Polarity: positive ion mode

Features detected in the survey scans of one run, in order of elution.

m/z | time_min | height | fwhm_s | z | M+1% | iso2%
579.397 | 16.92 | 1.8e1 | 4 | - | - | -
646.626 | 16.93 | 3.6e1 | 5 | - | - | -
609.623 | 16.93 | 2.7e1 | 4 | - | - | -
589.549 | 16.93 | 2.3e1 | 4 | - | - | -
611.631 | 16.93 | 2.3e1 | 9 | - | - | -
265.972 | 16.93 | 1.8e1 | 4 | - | - | -
102.092 | 16.93 | 1.8e1 | 2 | - | - | -
498.509 | 16.93 | 1.7e1 | 8 | - | - | -
570.473 | 16.93 | 1.7e1 | 7 | - | - | -
764.541 | 16.94 | 2.6e1 | 7 | - | - | -
506.479 | 16.94 | 1.7e1 | 6 | - | - | -
592.591 | 16.95 | 5.9e1 | 4 | 1 | 48 | -
590.565 | 16.95 | 5.2e1 | 9 | - | - | -
564.558 | 16.95 | 5.0e1 | 17 | - | - | -
765.508 | 16.95 | 2.7e1 | 4 | - | - | -
526.539 | 16.95 | 2.5e1 | 3 | - | - | -
607.608 | 16.95 | 2.5e1 | 5 | - | - | -
558.510 | 16.95 | 2.3e1 | 6 | - | - | -
772.261 | 16.95 | 2.2e1 | 4 | - | - | -
684.642 | 16.95 | 2.0e1 | 4 | - | - | -
575.540 | 16.95 | 1.9e1 | 5 | - | - | -
525.527 | 16.95 | 1.8e1 | 4 | - | - | -
542.459 | 16.95 | 1.7e1 | 5 | - | - | -
533.489 | 16.95 | 1.6e1 | 5 | - | - | -
576.544 | 16.96 | 4.7e1 | 4 | - | - | -
588.554 | 16.96 | 4.0e1 | 4 | - | - | -
624.645 | 16.96 | 3.8e1 | 3 | - | - | -
616.570 | 16.96 | 3.5e1 | 4 | - | - | -
534.503 | 16.96 | 2.9e1 | 16 | - | - | -
719.554 | 16.96 | 2.1e1 | 4 | - | - | -
550.538 | 16.96 | 4.8e1 | 17 | - | - | -
552.549 | 16.96 | 4.7e1 | 7 | - | - | -
652.673 | 16.96 | 3.1e1 | 5 | - | - | -
593.585 | 16.96 | 2.5e1 | 5 | - | - | -
758.234 | 16.96 | 1.9e1 | 5 | - | - | -
526.420 | 16.96 | 1.8e1 | 5 | - | - | -
401.296 | 16.97 | 3.7e1 | 6 | - | - | -
579.570 | 16.97 | 3.2e1 | 7 | - | - | -
484.392 | 16.97 | 2.0e1 | 4 | - | - | -
505.450 | 16.97 | 1.9e1 | 9 | - | - | -
